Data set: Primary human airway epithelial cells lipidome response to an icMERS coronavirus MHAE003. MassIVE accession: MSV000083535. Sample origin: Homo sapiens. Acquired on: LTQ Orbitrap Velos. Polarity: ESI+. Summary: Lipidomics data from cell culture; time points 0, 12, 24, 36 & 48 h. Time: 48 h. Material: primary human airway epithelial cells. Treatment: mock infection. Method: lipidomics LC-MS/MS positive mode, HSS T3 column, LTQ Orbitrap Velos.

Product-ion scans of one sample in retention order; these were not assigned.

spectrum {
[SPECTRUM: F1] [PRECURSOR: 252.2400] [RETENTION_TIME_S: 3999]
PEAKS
113.1265;16
113.8688;1
138.1390;100
138.8231;10
155.1917;28
156.1995;2
180.8411;49
196.0779;2
}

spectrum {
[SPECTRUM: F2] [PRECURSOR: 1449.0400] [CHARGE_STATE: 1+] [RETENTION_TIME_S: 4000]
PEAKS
573.7898;23
576.8263;33
577.7245;20
599.7856;20
847.6628;29
848.8206;35
853.6968;21
854.7866;44
855.8357;61
856.6234;19
871.7742;40
872.7288;51
873.6936;100
874.7830;93
875.8307;52
876.8855;42
899.7271;25
901.8391;24
}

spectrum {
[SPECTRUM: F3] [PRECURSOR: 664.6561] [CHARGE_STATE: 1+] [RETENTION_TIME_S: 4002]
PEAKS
552.3373;9
604.9801;1
605.8907;1
606.8093;3
607.7245;8
608.6200;60
629.7484;13
646.8823;100
647.8867;14
}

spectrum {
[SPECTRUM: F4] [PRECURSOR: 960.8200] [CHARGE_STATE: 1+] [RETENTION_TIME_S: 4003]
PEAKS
519.5989;7
575.7125;5
577.7451;8
603.8082;38
615.7727;68
643.8674;8
783.8950;13
859.0231;5
880.1138;37
882.0544;15
898.0555;63
908.0475;6
910.2195;16
925.9946;25
927.0326;5
942.3781;8
943.1571;100
944.0817;22
}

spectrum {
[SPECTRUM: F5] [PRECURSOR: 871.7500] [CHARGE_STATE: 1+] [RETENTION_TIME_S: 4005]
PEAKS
184.1065;100
185.0505;12
186.1667;2
559.7114;6
575.7275;5
577.7805;4
587.7089;4
589.7830;5
597.6484;3
615.6973;43
616.7930;2
617.7292;4
686.8439;12
730.8201;2
757.7683;2
812.0552;2
840.0858;2
853.9371;71
}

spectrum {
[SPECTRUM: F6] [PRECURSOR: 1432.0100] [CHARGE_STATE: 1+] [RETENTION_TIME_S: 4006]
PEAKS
743.0791;80
803.7821;48
837.4468;57
838.9847;59
849.9432;73
851.9250;48
852.6826;48
865.7936;57
932.3839;48
1052.6183;100
1160.4454;55
1166.3673;76
1229.0625;77
1295.3359;53
1355.6375;66
1403.0028;83
1413.6423;63
1414.5537;78
}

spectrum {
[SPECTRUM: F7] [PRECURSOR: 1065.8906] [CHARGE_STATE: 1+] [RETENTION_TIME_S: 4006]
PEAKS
433.4715;5
456.4796;4
473.5002;9
505.5696;60
533.5865;1
543.8211;1
561.7129;22
675.8783;1
701.8514;1
702.8312;4
825.8744;7
994.1025;14
1017.1650;5
1034.1619;100
1035.2030;2
1048.2858;2
}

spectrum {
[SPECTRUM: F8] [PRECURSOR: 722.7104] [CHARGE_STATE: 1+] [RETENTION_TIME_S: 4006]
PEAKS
184.2091;5
449.6509;3
453.5478;19
479.6733;3
481.6672;9
493.7710;3
505.6745;4
507.5419;3
519.5640;3
646.9513;16
659.8674;3
662.7631;2
664.8501;23
686.9078;7
687.9442;4
703.9434;12
704.9474;100
705.8453;22
}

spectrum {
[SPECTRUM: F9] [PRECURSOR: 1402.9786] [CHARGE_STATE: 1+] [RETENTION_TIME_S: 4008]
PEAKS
550.3921;95
578.7810;63
744.9320;34
811.8135;62
824.7881;64
825.6886;44
827.6315;100
879.7870;66
919.1084;41
1005.1104;50
1219.0950;35
1255.1075;41
1287.9971;61
1329.9347;40
1342.8447;91
1363.9969;53
1385.7667;42
1386.4729;58
}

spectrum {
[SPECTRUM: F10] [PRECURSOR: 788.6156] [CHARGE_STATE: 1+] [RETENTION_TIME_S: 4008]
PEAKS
184.1733;100
185.1721;8
491.6663;2
517.5634;2
518.6918;2
519.6815;3
521.6688;2
522.6720;2
546.7344;2
552.8499;3
603.7316;56
647.9359;4
728.9692;2
730.9257;2
754.0004;2
770.0165;15
770.9635;27
771.9119;9
}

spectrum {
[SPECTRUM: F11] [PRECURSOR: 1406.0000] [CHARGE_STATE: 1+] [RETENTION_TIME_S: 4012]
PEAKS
345.7844;21
535.7722;24
636.0886;28
646.7676;25
765.9512;33
790.7950;29
831.6388;37
842.1331;33
850.3987;29
858.8860;25
871.6927;33
911.9795;47
1058.0941;30
1283.3176;35
1318.2742;24
1371.6387;33
1387.5480;47
1388.7091;100
}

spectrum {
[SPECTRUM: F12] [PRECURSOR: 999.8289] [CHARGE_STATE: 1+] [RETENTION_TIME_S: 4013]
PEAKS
578.7795;10
592.8109;7
604.2242;7
606.9152;12
882.0546;6
883.0890;13
898.2268;8
940.2856;9
941.4608;8
942.1321;11
964.3219;7
968.1680;8
981.5568;38
982.2854;100
983.2255;8
983.9868;7
990.7358;11
993.6204;8
}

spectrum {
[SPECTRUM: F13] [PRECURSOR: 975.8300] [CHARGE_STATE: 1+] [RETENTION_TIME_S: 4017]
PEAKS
603.7234;7
604.8694;10
606.7380;6
637.7806;7
882.0233;6
883.0436;11
896.9257;6
899.1337;10
900.1140;10
916.3022;9
917.2760;9
918.0850;9
923.1494;7
940.3160;8
941.0298;8
957.3014;32
958.1650;100
959.3400;18
}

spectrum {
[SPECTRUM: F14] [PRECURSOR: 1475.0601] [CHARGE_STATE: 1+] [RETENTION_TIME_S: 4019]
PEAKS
575.7416;15
576.7368;8
603.8641;18
604.8163;6
717.7780;6
745.8392;5
852.9869;4
853.7279;46
854.7079;29
871.7522;100
872.7621;45
873.7410;4
881.7646;43
882.7501;32
899.7264;79
900.7532;49
1031.8315;6
1430.2869;4
}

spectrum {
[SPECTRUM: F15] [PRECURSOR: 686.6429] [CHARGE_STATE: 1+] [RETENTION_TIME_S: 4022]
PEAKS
343.1765;7
384.4390;12
429.2445;15
430.2312;18
431.2295;33
432.3148;7
523.7171;9
554.9100;5
609.8362;6
626.8394;6
627.7969;6
628.7811;11
630.8524;7
651.1722;9
651.9018;37
668.0231;25
668.8781;100
669.8098;85
}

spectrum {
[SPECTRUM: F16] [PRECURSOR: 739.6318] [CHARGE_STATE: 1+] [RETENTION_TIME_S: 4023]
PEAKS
467.6680;9
494.7267;15
495.6573;21
496.7318;13
521.7023;7
522.7606;24
523.7382;32
524.6830;25
525.6202;7
608.9813;100
627.8901;7
682.0399;10
683.7568;96
684.8500;8
704.9818;8
720.8942;20
721.9484;55
722.8412;13
}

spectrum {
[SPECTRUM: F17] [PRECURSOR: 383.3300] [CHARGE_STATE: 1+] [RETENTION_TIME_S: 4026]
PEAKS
135.1212;3
143.1153;3
149.1966;3
157.2015;8
239.2553;5
243.2976;6
271.3338;4
303.3722;3
327.2372;7
328.1178;3
365.4446;100
366.3807;6
}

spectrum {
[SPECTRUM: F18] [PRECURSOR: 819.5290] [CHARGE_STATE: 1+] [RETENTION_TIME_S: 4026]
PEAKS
184.1184;17
185.1523;3
322.1489;30
444.2697;3
445.6537;100
446.5167;3
461.7025;2
535.7390;2
563.7996;4
564.8138;2
634.8202;24
678.9255;2
699.9734;2
761.5027;2
773.0981;3
801.1213;13
802.1514;22
802.8470;30
}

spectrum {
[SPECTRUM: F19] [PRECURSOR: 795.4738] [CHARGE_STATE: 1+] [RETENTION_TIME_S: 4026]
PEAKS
184.2392;3
223.1972;2
340.0859;12
421.4985;100
422.3236;2
438.6708;2
655.7810;2
711.8467;3
735.7280;2
736.7001;5
737.9861;2
738.9438;3
739.8309;13
759.9358;1
776.9526;12
777.9230;30
778.5980;26
786.6843;2
}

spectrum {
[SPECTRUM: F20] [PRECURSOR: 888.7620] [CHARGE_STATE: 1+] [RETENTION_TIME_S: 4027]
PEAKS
549.6929;32
569.7045;9
575.7408;22
589.7259;51
590.8282;3
591.7358;18
595.6803;4
601.7916;5
603.7682;15
615.7145;21
617.7512;26
643.7734;11
831.0231;2
844.1025;2
854.0667;8
870.1815;5
871.2168;24
872.0391;100
}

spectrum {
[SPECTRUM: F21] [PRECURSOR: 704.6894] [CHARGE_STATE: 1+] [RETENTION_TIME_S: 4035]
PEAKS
184.1268;6
365.4410;3
366.4294;2
563.8240;1
645.2294;1
645.8453;1
668.9902;3
686.0003;8
686.9249;100
687.8817;6
}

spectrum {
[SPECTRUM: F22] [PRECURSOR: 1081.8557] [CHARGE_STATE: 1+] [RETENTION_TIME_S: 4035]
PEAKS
494.5598;16
505.5948;15
506.5396;30
519.6547;17
520.5809;24
521.6194;19
522.4857;15
523.6075;19
604.8669;14
781.8518;16
1010.1829;18
1022.2407;14
1024.0525;15
1049.4144;66
1050.2634;100
1063.2991;36
1064.3531;77
1065.3400;14
}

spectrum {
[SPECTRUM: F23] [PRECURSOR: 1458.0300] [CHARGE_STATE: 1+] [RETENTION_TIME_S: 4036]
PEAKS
575.8636;53
576.7329;27
577.6996;32
849.9752;37
851.7535;44
852.6881;27
853.8994;53
871.1892;34
877.7904;39
878.7980;32
880.8848;62
881.8558;34
883.8260;100
897.9420;27
1345.6549;32
1423.4226;41
1426.5527;34
1439.9379;53
}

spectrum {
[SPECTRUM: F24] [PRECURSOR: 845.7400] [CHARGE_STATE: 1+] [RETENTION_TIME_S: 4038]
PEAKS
184.1290;100
185.0946;6
186.1272;2
551.8044;5
563.6843;1
589.6803;14
590.4460;1
591.4365;1
659.8654;6
660.8357;41
661.7717;1
704.8816;12
810.1815;1
827.0220;3
828.0363;22
828.9763;1
}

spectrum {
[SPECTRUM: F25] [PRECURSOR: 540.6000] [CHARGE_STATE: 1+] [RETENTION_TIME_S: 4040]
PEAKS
226.2528;3
254.2843;4
255.2876;4
282.3159;36
283.3192;44
284.3222;6
286.3108;4
287.3140;5
296.3314;31
297.3348;45
298.3380;6
300.3262;3
301.3294;5
325.3661;5
353.3977;4
521.5854;37
522.5887;13
540.5989;100
}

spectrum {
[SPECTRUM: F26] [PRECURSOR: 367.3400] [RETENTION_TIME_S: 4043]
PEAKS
133.1023;52
145.1488;84
147.1644;69
159.1396;100
161.1913;38
187.1989;42
199.2349;35
205.2390;22
215.2451;16
227.2437;44
241.2569;71
255.3116;74
283.3250;35
285.3424;31
297.3694;24
311.3348;38
339.4023;17
349.4139;46
}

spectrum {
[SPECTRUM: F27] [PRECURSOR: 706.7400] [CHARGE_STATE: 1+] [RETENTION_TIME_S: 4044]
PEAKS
184.1212;23
370.4566;2
423.4377;2
552.7509;2
564.7426;9
565.8110;3
580.5549;3
592.7924;5
606.9276;2
644.0090;2
646.9436;2
648.9283;3
662.0875;2
670.9144;4
671.8872;4
687.9625;13
688.8761;100
689.8835;20
}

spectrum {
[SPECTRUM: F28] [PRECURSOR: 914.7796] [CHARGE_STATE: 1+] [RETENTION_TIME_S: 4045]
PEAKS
573.8353;4
575.7448;43
577.8369;4
589.7626;4
591.7814;7
601.7646;5
603.8049;5
615.7264;41
617.7371;17
629.8025;4
641.7642;9
643.8253;25
645.7806;3
773.0397;4
880.1467;14
896.3320;9
897.2126;27
898.0431;100
}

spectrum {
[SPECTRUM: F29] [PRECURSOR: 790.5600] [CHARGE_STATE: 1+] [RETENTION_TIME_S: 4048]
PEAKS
184.1200;6
491.5857;2
492.5635;3
493.5757;2
518.5997;3
519.6019;4
520.6567;5
521.6621;3
546.7455;3
547.7130;3
573.7582;3
574.6624;11
575.7571;7
605.7430;100
755.9272;2
772.0635;3
772.9327;10
773.9803;7
}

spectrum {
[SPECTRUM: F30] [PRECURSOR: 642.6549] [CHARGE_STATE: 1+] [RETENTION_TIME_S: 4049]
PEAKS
247.3122;6
265.1581;19
266.1090;3
397.3186;2
510.8925;1
511.8914;2
524.7688;24
525.7960;100
526.7574;2
539.8754;3
579.8827;1
582.7122;1
584.6399;2
586.8414;2
607.9122;1
624.0435;5
624.9389;13
625.9005;3
}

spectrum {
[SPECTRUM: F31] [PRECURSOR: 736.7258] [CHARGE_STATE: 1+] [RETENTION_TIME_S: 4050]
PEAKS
465.6729;10
492.7206;5
494.6849;7
495.6879;100
519.7260;34
521.7136;94
522.8357;2
523.7856;10
547.7318;17
549.7379;4
605.9356;3
661.0798;10
678.9302;9
680.8519;7
701.8900;25
718.1763;5
718.9579;31
719.9819;57
}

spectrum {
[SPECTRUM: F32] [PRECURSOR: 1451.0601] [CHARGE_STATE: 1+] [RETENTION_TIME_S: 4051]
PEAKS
573.8026;14
575.7321;28
576.7943;20
601.8022;29
602.8099;28
603.7940;18
604.8242;13
847.7612;16
848.7338;17
849.7762;89
850.7471;71
855.8087;9
873.8391;20
874.8217;25
875.8174;100
876.7771;80
877.8187;26
878.8016;26
}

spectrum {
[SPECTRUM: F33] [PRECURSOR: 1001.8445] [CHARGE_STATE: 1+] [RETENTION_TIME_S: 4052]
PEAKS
467.6514;8
579.9071;9
580.8109;6
603.7156;5
630.8922;7
861.2046;13
925.5024;8
939.3204;7
940.4417;6
942.3516;7
944.1741;14
948.6500;5
967.6351;11
968.7236;5
969.8881;5
983.9857;100
985.1161;11
992.8669;6
}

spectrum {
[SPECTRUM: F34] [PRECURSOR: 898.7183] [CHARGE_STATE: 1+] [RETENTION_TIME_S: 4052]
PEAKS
184.1652;100
504.5980;8
577.8473;6
604.0143;13
604.7562;18
613.6991;14
614.7560;9
615.6829;45
616.7493;73
634.7042;12
641.7482;27
642.7669;15
643.8681;6
713.9343;29
841.1370;12
880.1439;28
881.0579;57
882.0328;8
}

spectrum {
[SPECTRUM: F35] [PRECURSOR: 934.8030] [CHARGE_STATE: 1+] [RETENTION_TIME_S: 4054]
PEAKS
551.7996;9
577.8285;16
578.7594;7
579.7983;9
601.7860;7
603.7397;11
605.8903;22
615.7917;15
617.7830;19
643.8011;13
651.6740;10
882.0839;27
884.1321;81
900.0779;100
901.2474;7
916.3051;18
917.1844;44
918.1290;9
}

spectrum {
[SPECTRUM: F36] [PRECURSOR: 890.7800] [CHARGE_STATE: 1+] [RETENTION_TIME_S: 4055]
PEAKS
549.7151;24
551.7596;4
575.7640;12
577.8324;9
579.8459;6
589.6643;7
590.7722;6
591.7546;100
593.7488;7
603.7454;13
617.7462;22
619.7760;29
645.7715;10
711.0099;5
856.1088;6
872.4095;5
873.2773;17
874.0481;56
}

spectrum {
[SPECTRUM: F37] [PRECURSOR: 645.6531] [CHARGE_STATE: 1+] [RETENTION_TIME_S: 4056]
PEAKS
281.3502;4
323.3943;6
337.4128;6
351.4223;7
435.5340;12
491.7175;11
505.6745;12
519.7335;11
533.6832;8
543.7777;5
547.6797;8
561.7489;12
575.7618;7
587.7272;7
589.7786;7
609.8370;9
626.9162;5
627.8433;100
}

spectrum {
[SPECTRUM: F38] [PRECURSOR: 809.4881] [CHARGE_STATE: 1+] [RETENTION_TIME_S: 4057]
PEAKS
305.3367;5
340.1406;32
341.0042;2
347.6726;3
418.3652;5
434.3590;7
452.7997;3
625.8683;2
626.7753;3
684.9249;3
685.9740;2
749.8315;14
750.8889;14
751.8545;2
753.9365;9
790.2362;3
791.1298;11
792.5355;100
}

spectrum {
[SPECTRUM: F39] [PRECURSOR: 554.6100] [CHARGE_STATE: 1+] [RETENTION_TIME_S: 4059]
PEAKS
240.2689;1
268.3002;2
269.3040;2
282.3160;4
283.3195;4
296.3316;75
297.3349;100
298.3383;12
300.3263;9
301.3296;11
302.3328;1
324.3630;1
325.3663;2
353.3974;1
535.6011;39
536.6052;11
554.6151;59
}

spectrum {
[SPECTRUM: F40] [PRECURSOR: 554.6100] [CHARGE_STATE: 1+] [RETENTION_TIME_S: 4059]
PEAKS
535.9775;100
537.0446;6
}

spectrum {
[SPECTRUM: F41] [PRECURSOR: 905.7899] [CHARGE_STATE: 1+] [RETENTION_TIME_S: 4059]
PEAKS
91.9415;20
95.0859;25
173.0950;21
184.0737;46
243.2110;52
285.2215;100
302.7213;23
393.2405;23
398.4523;21
400.3808;20
415.1237;26
549.4641;42
603.5344;30
612.1707;23
686.9437;23
722.6816;49
762.5567;25
781.6226;27
}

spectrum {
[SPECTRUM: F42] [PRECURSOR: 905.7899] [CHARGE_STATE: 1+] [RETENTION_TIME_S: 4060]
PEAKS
285.2636;9
549.6572;15
567.7253;9
603.7501;50
605.7719;10
606.7919;10
623.8094;32
631.7885;19
779.9957;11
843.0186;10
847.0256;32
848.0505;15
861.0406;10
862.2247;10
870.1438;12
887.2064;36
888.0688;100
889.0774;17
}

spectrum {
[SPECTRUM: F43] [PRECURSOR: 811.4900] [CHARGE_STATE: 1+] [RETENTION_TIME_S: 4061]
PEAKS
255.2044;4
321.3942;6
322.3503;6
328.7236;5
340.2376;47
341.2098;25
342.2421;26
343.0847;4
434.7929;15
454.9808;5
751.8535;24
752.9443;20
754.8821;4
767.8452;4
792.3557;5
793.0778;37
794.0481;67
794.7321;100
}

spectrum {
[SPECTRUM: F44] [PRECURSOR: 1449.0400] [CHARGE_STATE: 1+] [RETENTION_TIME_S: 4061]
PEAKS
468.2718;22
573.5371;31
602.7740;35
845.7817;34
847.7878;53
848.6167;44
849.8357;31
853.7400;53
871.7476;53
872.8058;42
873.7725;62
874.7646;100
900.9061;30
1133.1437;22
1263.2975;27
1346.4651;27
1361.8319;27
1417.5344;84
}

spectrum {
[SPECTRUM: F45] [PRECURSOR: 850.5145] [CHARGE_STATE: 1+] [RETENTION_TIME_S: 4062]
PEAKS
551.7592;15
556.0731;8
565.7845;8
575.7847;22
576.7004;100
605.1335;8
665.8171;10
709.9674;9
788.2732;11
790.8716;26
791.9882;34
793.7941;8
795.0012;8
807.8340;36
815.9285;12
832.1750;28
833.1052;39
833.9557;19
}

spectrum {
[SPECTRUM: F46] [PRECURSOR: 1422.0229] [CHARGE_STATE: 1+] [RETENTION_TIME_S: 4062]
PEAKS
547.7106;20
548.7443;18
573.5581;29
574.7056;23
575.8606;46
576.7408;13
601.8763;10
821.8840;17
822.6915;15
847.6671;94
848.7452;59
849.8057;100
850.7617;46
875.6740;10
876.8273;12
1275.4983;12
1383.4902;9
1404.7467;13
}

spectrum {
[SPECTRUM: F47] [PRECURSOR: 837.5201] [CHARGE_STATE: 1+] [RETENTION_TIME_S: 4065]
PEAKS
463.7031;4
499.6678;6
524.8854;4
552.6430;5
555.6760;5
654.9305;7
725.9384;12
777.8816;15
778.8840;100
779.6505;6
780.6492;4
781.9907;58
782.9271;5
793.8595;16
794.9022;13
819.4147;14
820.1610;19
830.5051;5
}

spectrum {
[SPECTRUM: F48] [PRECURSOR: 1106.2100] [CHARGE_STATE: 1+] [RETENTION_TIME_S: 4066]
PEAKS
296.3313;4
297.3342;3
535.5985;1
552.6072;49
553.6104;100
554.6137;49
}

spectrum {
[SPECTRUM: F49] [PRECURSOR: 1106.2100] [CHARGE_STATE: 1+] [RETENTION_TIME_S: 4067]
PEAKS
552.8905;53
553.8374;100
554.8160;53
555.7607;2
}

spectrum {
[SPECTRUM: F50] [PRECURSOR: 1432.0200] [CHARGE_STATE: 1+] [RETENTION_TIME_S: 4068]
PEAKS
577.6403;29
578.7273;58
579.7960;47
829.9332;39
851.8492;58
852.9447;75
853.7742;75
854.8375;100
855.6843;34
856.8016;41
1008.2853;26
1092.4911;26
1207.9454;29
1309.8506;32
1373.1595;26
1381.3228;24
1412.5555;24
1414.6411;25
}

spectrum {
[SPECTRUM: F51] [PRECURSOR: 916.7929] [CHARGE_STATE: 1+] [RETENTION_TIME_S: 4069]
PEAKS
575.7177;37
591.8304;6
601.7584;4
603.7346;18
604.8757;4
605.7787;6
615.8159;8
616.7838;5
617.7584;74
619.7717;14
643.8630;8
645.8064;26
872.0193;5
881.4774;4
882.1772;11
898.1610;6
899.3508;29
900.0851;100
}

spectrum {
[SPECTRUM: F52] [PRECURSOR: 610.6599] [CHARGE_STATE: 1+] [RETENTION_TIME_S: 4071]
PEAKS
149.0444;15
221.0836;32
239.0940;17
281.0495;11
285.0088;37
296.3303;16
297.3321;16
299.0609;30
300.3246;9
301.3279;9
352.3877;8
353.3947;13
355.0694;100
356.0689;25
400.9887;9
415.0370;13
418.9966;8
591.6627;22
}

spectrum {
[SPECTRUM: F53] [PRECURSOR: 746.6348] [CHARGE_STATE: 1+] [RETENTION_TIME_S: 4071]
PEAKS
184.0620;11
552.8032;100
553.6770;4
605.7477;23
727.9695;3
728.9515;8
729.8966;2
}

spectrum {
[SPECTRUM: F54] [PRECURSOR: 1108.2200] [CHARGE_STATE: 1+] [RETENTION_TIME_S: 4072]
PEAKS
130.1249;2
139.0150;2
202.8812;2
213.7626;2
221.2252;3
240.0554;2
296.3311;4
297.3334;6
334.2571;2
552.6061;19
553.6106;75
554.6138;100
555.6171;69
556.6217;15
873.0950;3
1047.7262;3
1067.9420;3
}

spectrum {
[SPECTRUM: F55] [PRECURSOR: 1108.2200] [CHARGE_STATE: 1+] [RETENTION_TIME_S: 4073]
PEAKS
552.8489;18
553.8557;64
554.8479;100
555.8419;71
556.8660;19
}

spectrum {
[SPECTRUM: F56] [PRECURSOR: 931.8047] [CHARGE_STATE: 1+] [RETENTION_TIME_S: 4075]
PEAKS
577.7906;12
578.7009;16
604.5238;11
630.8306;14
632.8120;23
658.8192;17
844.9365;12
871.2911;12
872.2375;14
873.2740;25
874.1477;14
881.1753;16
896.0232;20
897.0344;26
913.2452;26
914.1362;100
915.1730;20
923.0295;14
}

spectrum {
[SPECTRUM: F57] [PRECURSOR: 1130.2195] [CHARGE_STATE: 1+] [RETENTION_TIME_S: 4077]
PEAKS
501.5627;3
550.9048;3
552.7968;92
554.0322;5
554.7657;6
571.7219;3
576.8887;5
577.8085;8
578.8632;100
579.7975;4
581.5750;2
606.7912;2
613.7236;2
759.8767;2
792.0875;2
1071.1648;2
1112.3153;6
1113.4984;2
}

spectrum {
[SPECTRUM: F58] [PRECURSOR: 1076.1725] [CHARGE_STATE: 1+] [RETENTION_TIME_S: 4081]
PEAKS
165.0064;1
268.3019;2
270.1027;1
296.3307;7
297.3338;3
318.3280;1
459.8546;1
473.3491;3
501.3785;3
507.5682;2
524.5755;51
525.5790;96
526.5822;50
535.5969;1
551.9392;1
552.6069;51
553.6102;100
554.6135;53
}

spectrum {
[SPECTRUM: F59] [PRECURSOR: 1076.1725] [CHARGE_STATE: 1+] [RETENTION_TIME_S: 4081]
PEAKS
524.7717;63
525.7651;86
526.7477;32
552.8439;62
553.8097;100
554.7926;36
555.7135;2
}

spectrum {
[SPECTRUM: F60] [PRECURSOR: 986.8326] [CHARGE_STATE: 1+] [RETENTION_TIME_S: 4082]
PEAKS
505.6637;5
603.7632;35
605.9081;10
631.8124;7
641.8833;5
643.8262;5
651.8466;6
653.8347;6
669.7977;22
846.0801;5
924.1302;7
934.1227;36
936.1378;100
952.0481;100
953.2266;9
968.2535;14
969.1813;69
970.2059;9
}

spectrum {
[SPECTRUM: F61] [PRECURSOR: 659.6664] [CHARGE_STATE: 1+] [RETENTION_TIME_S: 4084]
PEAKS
281.3037;8
295.3642;7
309.3525;8
337.4071;7
379.4589;10
393.4152;9
407.4919;11
491.6841;11
505.6521;9
519.7426;9
533.7125;8
561.7098;9
575.7650;10
589.7778;7
603.8356;9
623.7805;11
641.8729;100
642.8046;8
}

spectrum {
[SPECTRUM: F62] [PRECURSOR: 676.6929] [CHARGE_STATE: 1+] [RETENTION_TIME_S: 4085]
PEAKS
364.4151;7
616.8921;4
618.7939;6
620.8466;4
623.8321;3
630.9526;4
640.8954;7
641.8534;17
644.0093;4
644.8867;7
646.0576;3
646.9056;5
649.0536;8
649.9237;2
657.9583;26
658.8938;86
659.8610;100
660.7521;4
}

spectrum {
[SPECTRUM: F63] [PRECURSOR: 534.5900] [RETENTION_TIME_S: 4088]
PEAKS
279.1934;5
283.9933;26
311.8140;4
312.7073;11
324.7192;100
325.7318;19
352.7381;53
353.8203;6
367.7728;6
477.9059;4
500.0132;8
503.5721;15
505.0225;4
505.7648;5
516.9044;12
517.9249;40
518.7636;17
519.7094;30
}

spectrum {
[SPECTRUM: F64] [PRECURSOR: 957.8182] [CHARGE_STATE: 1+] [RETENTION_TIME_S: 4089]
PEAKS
536.7783;16
657.8145;19
658.9045;93
688.8053;17
701.9210;20
855.9296;25
895.2640;18
898.1946;37
899.1676;52
900.1138;46
911.1138;18
913.4075;17
922.1564;36
923.0181;56
923.9717;16
939.1854;77
940.1530;100
941.1383;61
}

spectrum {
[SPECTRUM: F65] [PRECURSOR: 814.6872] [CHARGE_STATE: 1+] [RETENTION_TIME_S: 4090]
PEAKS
184.1923;46
493.7511;10
494.6837;16
496.7509;14
518.6530;11
519.6999;15
520.6777;21
544.6982;13
545.7112;44
546.6968;100
547.6853;11
548.7360;21
572.7868;21
574.7686;20
600.7983;10
630.8306;10
797.9989;28
798.9716;75
}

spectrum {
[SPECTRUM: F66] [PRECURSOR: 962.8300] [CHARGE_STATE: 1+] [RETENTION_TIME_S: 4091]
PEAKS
579.8063;10
605.8398;14
607.7055;8
617.8208;9
629.7746;10
631.8408;9
643.7558;25
645.7316;22
822.0846;10
902.9753;8
910.1207;24
912.0618;100
927.2388;12
928.0654;79
929.1107;11
944.2050;14
945.1011;71
946.0933;32
}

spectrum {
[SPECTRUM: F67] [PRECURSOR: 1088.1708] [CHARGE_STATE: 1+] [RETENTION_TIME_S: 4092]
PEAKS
464.6880;42
501.5689;83
504.5820;31
506.5584;27
528.7274;31
530.6708;32
536.8358;50
537.9127;50
552.8413;36
553.8239;83
625.7130;81
948.1262;100
949.2266;42
1029.2505;26
1030.1587;28
1031.3419;28
1046.0367;64
1071.4640;95
}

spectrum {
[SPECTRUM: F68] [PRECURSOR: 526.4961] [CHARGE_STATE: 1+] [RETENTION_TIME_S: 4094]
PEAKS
268.2994;1
269.3030;1
297.3339;1
507.5688;1
511.4711;1
526.4974;100
}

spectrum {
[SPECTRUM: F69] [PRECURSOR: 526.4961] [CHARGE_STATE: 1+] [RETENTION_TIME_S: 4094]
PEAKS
507.8081;100
}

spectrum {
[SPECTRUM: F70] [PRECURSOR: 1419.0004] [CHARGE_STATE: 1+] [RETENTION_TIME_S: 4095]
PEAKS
576.7656;51
633.8004;34
816.8094;35
825.8073;49
834.8413;29
843.8220;51
844.7659;51
854.6724;36
867.7457;30
870.7876;28
871.8247;100
872.7765;71
880.9193;32
1054.4850;44
1098.9163;63
1165.3345;30
1216.2269;31
1400.3647;43
}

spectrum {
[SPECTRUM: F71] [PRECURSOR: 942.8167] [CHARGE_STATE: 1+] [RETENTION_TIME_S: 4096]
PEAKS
575.7317;9
601.8387;3
603.7789;63
605.8248;3
617.7342;6
629.8116;6
643.7864;95
644.5088;5
645.7960;7
669.7087;4
671.8211;5
800.8495;2
883.3568;2
908.0352;12
924.4524;8
925.3347;24
926.1088;100
926.8425;3
}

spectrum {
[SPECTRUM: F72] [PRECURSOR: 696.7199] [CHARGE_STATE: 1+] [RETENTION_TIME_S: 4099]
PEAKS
394.6737;4
408.7333;4
578.8798;6
579.8812;10
608.9467;6
613.9220;4
631.9628;7
633.9162;4
636.8327;4
638.7255;4
643.8864;5
653.6771;4
660.9434;8
661.9543;9
662.8571;8
677.9128;47
678.9053;100
679.8953;21
}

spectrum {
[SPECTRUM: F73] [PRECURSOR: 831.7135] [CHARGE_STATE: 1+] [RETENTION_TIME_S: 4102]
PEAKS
184.0208;24
355.2531;18
494.7322;9
503.4896;11
647.7986;25
691.9873;43
708.8810;26
745.9039;11
770.0039;7
772.9066;9
773.8391;13
775.0648;9
776.9364;9
797.2606;9
798.0500;9
814.1910;23
815.0272;100
816.0389;50
}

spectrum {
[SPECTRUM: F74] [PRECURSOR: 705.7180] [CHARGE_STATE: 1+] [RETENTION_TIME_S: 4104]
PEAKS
184.1991;18
550.8622;4
564.8979;4
574.8793;8
579.5797;10
645.0889;3
646.0004;10
647.0375;4
647.9172;4
648.8765;3
649.8822;3
659.0734;3
669.9156;9
674.0037;4
678.0203;4
686.9872;23
687.9576;100
689.0264;11
}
